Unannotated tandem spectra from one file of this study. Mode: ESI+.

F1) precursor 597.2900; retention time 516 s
{198.922, 15};{447.278, 11};{452.750, 13};{461.186, 17};{467.260, 16};{526.366, 12};{526.406, 19};{526.444, 23};{532.824, 26};{537.306, 15};{550.842, 32};{550.884, 21};{564.836, 73};{565.833, 26};{578.737, 100};{578.851, 73};{579.737, 38};{579.851, 23}.

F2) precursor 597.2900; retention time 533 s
{446.770, 11};{446.814, 16};{461.186, 22};{461.496, 25};{526.401, 15};{526.482, 13};{532.826, 26};{537.300, 11};{546.826, 19};{550.767, 12};{550.842, 30};{550.887, 19};{564.835, 77};{565.834, 22};{578.737, 100};{578.852, 71};{579.735, 44};{579.848, 30}.

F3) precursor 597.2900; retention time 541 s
{198.923, 14};{353.193, 12};{446.889, 11};{447.178, 11};{461.186, 22};{467.260, 11};{526.402, 15};{526.456, 36};{532.825, 23};{537.305, 12};{550.843, 26};{550.886, 20};{564.835, 65};{565.833, 22};{578.737, 100};{578.852, 70};{579.736, 35};{579.850, 37}.

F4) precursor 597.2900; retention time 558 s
{295.152, 10};{446.846, 18};{446.914, 10};{447.085, 9};{461.188, 22};{467.260, 10};{526.455, 17};{532.827, 20};{537.302, 13};{546.826, 10};{550.842, 29};{550.886, 15};{564.835, 66};{565.836, 25};{578.737, 100};{578.852, 66};{579.737, 31};{579.851, 24}.

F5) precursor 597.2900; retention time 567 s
{198.923, 16};{447.181, 13};{461.185, 15};{461.501, 14};{467.260, 11};{526.386, 31};{526.444, 12};{532.827, 23};{534.396, 16};{537.309, 12};{550.843, 31};{550.885, 11};{564.835, 64};{565.834, 20};{578.737, 100};{578.852, 58};{579.737, 28};{579.850, 25}.

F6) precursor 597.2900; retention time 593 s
{198.925, 13};{295.150, 12};{447.134, 15};{447.273, 15};{447.402, 11};{461.188, 13};{526.441, 27};{532.825, 25};{537.334, 15};{550.806, 14};{550.844, 28};{550.886, 15};{564.836, 66};{565.834, 24};{578.736, 100};{578.851, 70};{579.736, 37};{579.849, 28}.

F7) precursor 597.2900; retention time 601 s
{198.924, 25};{447.072, 15};{447.104, 13};{461.187, 22};{467.263, 16};{526.384, 18};{532.825, 24};{534.408, 12};{537.301, 14};{537.336, 13};{550.843, 29};{550.884, 16};{564.835, 73};{565.836, 22};{578.736, 100};{578.851, 80};{579.737, 40};{579.852, 30}.

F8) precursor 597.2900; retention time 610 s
{249.210, 12};{412.508, 10};{461.186, 14};{461.495, 12};{467.261, 11};{526.382, 12};{526.430, 14};{532.825, 22};{537.336, 14};{546.824, 12};{550.842, 27};{550.885, 17};{564.836, 70};{565.835, 24};{578.737, 100};{578.851, 64};{579.737, 37};{579.849, 26}.

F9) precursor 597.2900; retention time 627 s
{249.203, 14};{447.429, 13};{447.514, 14};{452.742, 14};{461.187, 15};{461.496, 20};{526.438, 32};{526.651, 13};{532.826, 22};{534.404, 13};{546.825, 14};{550.842, 31};{564.836, 75};{565.834, 19};{578.736, 100};{578.852, 71};{579.735, 37};{579.849, 24}.

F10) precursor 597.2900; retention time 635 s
{447.184, 16};{447.295, 11};{461.187, 15};{526.391, 17};{526.454, 23};{532.827, 24};{537.301, 15};{537.336, 14};{546.819, 14};{550.806, 13};{550.843, 25};{550.885, 19};{564.836, 73};{565.834, 19};{578.736, 100};{578.852, 76};{579.736, 33};{579.849, 27}.

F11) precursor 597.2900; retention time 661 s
{198.927, 10};{446.358, 12};{446.805, 9};{446.988, 10};{461.188, 21};{461.534, 15};{526.422, 14};{532.825, 21};{546.824, 10};{550.843, 29};{550.887, 15};{564.835, 75};{565.834, 21};{578.737, 100};{578.795, 11};{578.851, 67};{579.737, 37};{579.850, 26}.

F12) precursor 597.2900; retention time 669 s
{249.116, 12};{445.746, 12};{445.920, 15};{446.131, 11};{461.187, 19};{526.357, 13};{526.394, 16};{532.826, 16};{537.336, 12};{546.825, 20};{550.842, 28};{550.886, 19};{564.835, 65};{565.835, 22};{578.737, 100};{578.852, 69};{579.736, 32};{579.849, 25}.

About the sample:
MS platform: LTQ Orbitrap
Study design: Reference polyphenol standards (flavonoids) were analysed by direct infusion nanoESI with multi-stage MSn fragmentation to build spectral trees. The aim is compound differentiation and annotation, not a biological comparison.
Material: polyphenol standard compound
Extract: 75% methanol with 0.1% formic acid
Run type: standard
Title: MSn study of polyphenol standards
